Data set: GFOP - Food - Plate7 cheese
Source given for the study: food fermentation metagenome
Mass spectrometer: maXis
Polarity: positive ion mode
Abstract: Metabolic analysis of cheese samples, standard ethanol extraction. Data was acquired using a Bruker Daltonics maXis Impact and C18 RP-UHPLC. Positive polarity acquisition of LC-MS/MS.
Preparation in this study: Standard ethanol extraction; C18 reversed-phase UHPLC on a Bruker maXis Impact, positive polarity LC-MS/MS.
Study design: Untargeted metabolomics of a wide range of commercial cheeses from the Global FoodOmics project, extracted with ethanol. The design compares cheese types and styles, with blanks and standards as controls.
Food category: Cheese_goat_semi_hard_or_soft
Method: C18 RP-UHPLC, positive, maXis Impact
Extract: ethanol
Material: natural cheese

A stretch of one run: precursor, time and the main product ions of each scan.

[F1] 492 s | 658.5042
m/z: 133.084 89.060 177.110 641.485 658.511 183.210 271.261 221.140 459.266 99.117 642.482
Relative: 1000 433 411 393 391 220 209 185 170 146 132

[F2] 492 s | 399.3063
m/z: 399.306 175.011 231.075
Relative: 1000 115 67

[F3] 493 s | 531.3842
m/z: 531.382 359.201 121.065 247.202 291.232
Relative: 1000 31 28 19 19

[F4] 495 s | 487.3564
m/z: 487.357 121.062
Relative: 1000 12

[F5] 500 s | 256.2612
m/z: 256.261 88.075 102.091 116.106 144.139 149.001
Relative: 1000 133 77 61 43 35

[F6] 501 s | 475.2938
m/z: 307.107 363.169 251.044 364.174 308.110 419.231 252.049 147.116 325.109 363.116 420.231
Relative: 1000 880 868 253 175 105 103 50 33 32 30

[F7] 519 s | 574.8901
m/z: 133.086 177.110 89.058 144.076 166.089 421.240 289.165
Relative: 1000 933 687 650 620 491 479

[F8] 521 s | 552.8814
m/z: 177.111 133.085 89.058 550.626 166.086 144.070 551.349
Relative: 1000 750 496 481 369 354 343

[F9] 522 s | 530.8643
m/z: 89.059 333.189 188.103 177.110 133.084
Relative: 1000 665 632 555 461

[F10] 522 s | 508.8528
m/z: 507.328 133.085 481.271 177.110
Relative: 1000 555 448 368

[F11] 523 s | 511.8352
m/z: 511.832 333.187
Relative: 1000 181

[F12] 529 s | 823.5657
m/z: 823.570 820.608 133.087
Relative: 1000 26 23

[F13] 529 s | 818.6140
m/z: 133.085 818.602 177.112 89.060 141.162 175.095 801.597
Relative: 1000 731 508 282 247 210 210

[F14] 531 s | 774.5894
m/z: 133.085 177.108 774.592 184.072 757.558 299.289 89.059
Relative: 1000 928 894 412 340 309 302

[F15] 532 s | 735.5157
m/z: 735.518
Relative: 1000

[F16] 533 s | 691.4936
m/z: 691.492
Relative: 1000

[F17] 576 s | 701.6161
m/z: 384.324 401.350 665.591 385.328 699.472 666.595 699.973 402.354 698.459 698.978 355.299 131.085 386.324 667.579 328.254
Relative: 1000 463 335 309 253 249 195 193 133 85 77 73 57 48 42

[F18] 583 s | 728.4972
m/z: 728.493 505.331 175.136 389.249 186.125
Relative: 1000 62 52 48 43

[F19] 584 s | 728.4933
m/z: 728.492 389.246 447.290 157.109 117.088
Relative: 1000 47 44 40 40

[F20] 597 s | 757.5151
m/z: 757.513 389.243 755.455 117.092 505.336 621.421 115.075 157.102 679.463 447.285
Relative: 1000 54 46 38 35 28 26 26 24 23

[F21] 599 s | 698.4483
m/z: 698.447 475.280
Relative: 1000 48

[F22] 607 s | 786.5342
m/z: 786.534 117.092 175.136 621.414 505.333 447.292 563.361 184.072 157.106 186.120 737.508
Relative: 1000 50 48 43 39 38 30 29 26 25 21

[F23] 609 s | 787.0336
m/z: 787.038 785.529 447.293 184.071 284.812 737.493 505.335 621.417 186.126 389.250
Relative: 1000 92 56 41 37 33 30 29 27 25

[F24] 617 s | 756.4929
m/z: 756.490 733.485 475.287 200.121 417.253 591.367 87.044 707.448 650.415
Relative: 1000 95 52 51 46 42 36 34 34

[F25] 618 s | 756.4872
m/z: 756.489 591.367 733.990 87.043 475.286 200.115 733.482 417.251 190.901
Relative: 1000 64 63 58 58 53 48 47 35

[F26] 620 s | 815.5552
m/z: 815.557 505.339 621.421 563.379 186.123 447.288 184.073 233.170 737.496 99.081 117.087 795.525 389.249 157.100 429.283 244.167 679.432
Relative: 1000 80 46 46 44 39 37 32 29 28 25 23 21 20 20 19 19

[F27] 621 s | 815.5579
m/z: 815.556 447.290 505.333 175.131 679.451 99.079 313.201 117.094 186.123 737.507 795.550 621.423 206.137 255.153 506.342 563.369 564.375 390.253
Relative: 1000 42 41 40 33 29 25 25 24 24 22 20 18 17 17 16 16 16

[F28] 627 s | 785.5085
m/z: 785.510 533.329 762.513 87.045 475.290 591.372 765.480 764.008 184.064 115.075 649.418
Relative: 1000 61 60 50 39 35 33 31 30 29 27

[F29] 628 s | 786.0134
m/z: 786.011 475.284 649.417 417.249 184.074 765.499 762.503 591.388 707.445 533.337 766.492 319.213 87.045 763.491 229.146
Relative: 1000 89 61 52 50 49 47 45 41 38 37 35 33 31 30

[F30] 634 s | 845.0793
m/z: 845.079 843.566 117.090 621.406 679.450 447.290 389.252 795.539 505.336 622.423 563.371 680.457 737.516 175.132 564.375 157.103 186.118 233.171 737.476
Relative: 1000 81 46 45 43 43 40 40 37 32 31 29 27 27 24 20 19 19 19

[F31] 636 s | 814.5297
m/z: 814.533 417.245 591.379 475.287 812.566 203.123 765.489 649.408 533.331 87.045 792.024 707.464
Relative: 1000 55 54 51 50 46 46 42 41 38 38 33

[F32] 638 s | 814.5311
m/z: 814.531 475.286 649.411 417.244 591.366 707.457 87.043 533.328 650.419 341.190 399.232 157.121 424.295
Relative: 1000 93 77 55 53 44 41 39 31 29 26 25 25

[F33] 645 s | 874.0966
m/z: 874.101 679.459 621.418 872.594 447.295 389.253 563.368 215.144 157.101 117.089 505.332 737.517 186.123 190.904 331.213 564.374 853.586 506.343 680.462 871.130 795.538 175.135 796.534 854.579 302.708 233.177
Relative: 1000 71 63 59 57 56 44 41 39 36 34 30 28 26 26 26 25 24 24 24 24 23 21 21 20 20

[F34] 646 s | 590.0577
m/z: 590.062 588.547 587.549 389.248 563.377 447.291 155.076
Relative: 1000 187 156 92 88 81 77

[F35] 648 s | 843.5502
m/z: 843.552 591.373 475.281 707.457 533.325 200.122 649.407 841.578 417.237 229.142 765.487 823.528 87.041 824.538 476.292 534.337 821.548 418.255
Relative: 1000 76 73 49 48 47 47 45 41 40 31 28 28 27 23 23 22 21

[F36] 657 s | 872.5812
m/z: 872.570 475.283 591.369 417.245 707.447 649.408 533.332 870.094 765.515 870.597 823.541 229.142 534.332 203.125 589.345 200.120 766.484 850.076 476.293 650.408 261.164 87.045 592.384 824.544 708.458 341.192 233.174 117.091
Relative: 1000 73 72 66 65 61 54 52 48 45 42 33 32 28 28 27 27 27 26 25 25 24 24 24 23 22 21 21

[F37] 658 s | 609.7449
m/z: 609.744 389.251 506.341 505.342 563.370 59.054 148.930 438.785 467.810 607.523
Relative: 1000 95 58 48 48 44 39 38 38 38

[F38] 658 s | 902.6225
m/z: 902.618 186.125 737.496 505.334 447.291 679.453 563.377 117.091 99.077 680.454 795.533 244.164 621.416 429.284 622.418 738.502 175.134 389.245 331.221
Relative: 1000 83 78 68 61 59 51 46 44 40 39 39 37 37 33 33 28 26 26

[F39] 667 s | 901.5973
m/z: 901.595 533.327 765.498 707.452 649.403 591.374 475.284 87.044 766.497 99.078 200.120 899.622 359.205 229.141 899.114 417.236 823.534 287.186 197.116 824.526 881.567 175.133 101.097 117.090 708.447 534.338 115.074 157.121
Relative: 1000 114 62 62 53 50 48 43 33 33 32 32 31 30 29 26 23 22 20 20 20 19 19 19 19 19 18 18

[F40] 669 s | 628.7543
m/z: 628.755 447.281 371.248 380.246 505.338 563.380 621.412 496.317 409.769 390.252 438.280
Relative: 1000 98 86 61 53 52 51 47 46 44 40

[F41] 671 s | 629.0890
m/z: 629.089 409.270 447.294 438.280 563.373 505.340 438.791 380.235 233.173 622.422 496.319 621.412 175.131 117.090 506.326 585.530 380.753
Relative: 1000 64 53 44 36 34 31 30 27 27 27 27 25 25 24 23 22

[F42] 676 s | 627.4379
m/z: 624.032 624.377 447.288 625.031 563.373 506.334 621.418 117.090 625.300 157.104 438.287 625.401 505.332 273.180 613.404 409.265 80.948
Relative: 1000 179 176 174 170 169 151 145 135 128 127 126 122 112 109 108 102

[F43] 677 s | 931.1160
m/z: 931.115 591.374 417.245 765.494 707.445 928.636 87.043 475.290 766.495 928.143 649.408 823.540 534.331 476.299 203.127 533.330 101.095 200.120 929.136 708.459 359.202 881.572 175.133 229.139 99.082 882.586 197.115 650.411
Relative: 1000 94 85 82 74 71 57 53 52 49 45 38 35 35 34 34 32 32 32 32 30 30 29 29 28 28 27 26

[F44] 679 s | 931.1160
m/z: 931.115 475.286 765.494 533.329 591.368 649.424 707.455 823.534 87.044 881.568 175.132 928.632 928.146 200.120 417.246 766.492 359.202 592.378 708.454 117.095 929.146 99.079
Relative: 1000 61 55 50 50 48 48 44 40 38 38 36 34 33 33 22 21 21 20 19 19 18

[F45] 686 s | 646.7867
m/z: 389.253 447.294 621.416 409.259 622.416 505.333 467.299 591.369 563.388 496.331 380.751 186.120
Relative: 1000 784 765 591 474 460 451 446 418 404 394 366

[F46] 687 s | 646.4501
m/z: 409.267 621.418 632.072 447.292 117.091 467.811 632.425 505.343 622.416 467.308 438.785 313.195 351.224 380.746 438.284 503.322 563.379 364.218 400.253 186.127 533.324 380.241
Relative: 1000 883 856 793 757 617 581 572 572 567 554 496 478 473 459 437 369 360 356 351 351 347

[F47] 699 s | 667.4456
m/z: 667.448 651.424 176.066 467.812 389.245 563.372 467.310 380.239 417.242 447.292 652.103 496.835
Relative: 1000 101 44 43 40 39 37 34 34 34 33 32

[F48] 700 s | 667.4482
m/z: 667.447 651.439 533.328 651.775 409.267 621.419 554.374 467.301 649.407 313.197 563.368 186.123 417.240 438.289 371.240 87.045 389.252 626.405 200.121 505.336
Relative: 1000 53 51 37 32 32 32 31 30 28 27 27 25 25 24 24 21 20 18 18

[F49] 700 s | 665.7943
m/z: 652.101 475.288 389.243 621.410 539.349 591.371 447.297 467.313 87.046 293.179 651.771 510.337 313.199 371.231 563.386 663.473
Relative: 1000 647 623 570 551 551 498 493 483 473 435 420 406 406 406 401

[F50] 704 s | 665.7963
m/z: 389.249 621.422 651.766 467.309 651.429 475.286 447.287 481.304 135.001 380.250 496.334 409.259 438.287 394.238 423.268 563.379 438.789 505.339 603.412 533.338 87.046 467.812 233.170 417.245 663.493 162.051
Relative: 1000 977 919 850 786 746 711 694 670 647 630 613 613 584 584 566 555 526 520 509 497 497 474 474 468 439

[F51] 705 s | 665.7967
m/z: 409.261 467.312 438.284 475.287 467.807 563.377 409.772 505.330 591.361 313.195 447.287 525.345 533.324 621.414 417.243 496.336 663.436 651.774 389.253 176.066 438.777 371.740 371.231 394.247 612.410 583.388 87.045
Relative: 1000 942 721 562 525 513 508 508 496 488 488 483 479 479 475 454 442 438 429 425 417 408 396 337 337 321 317
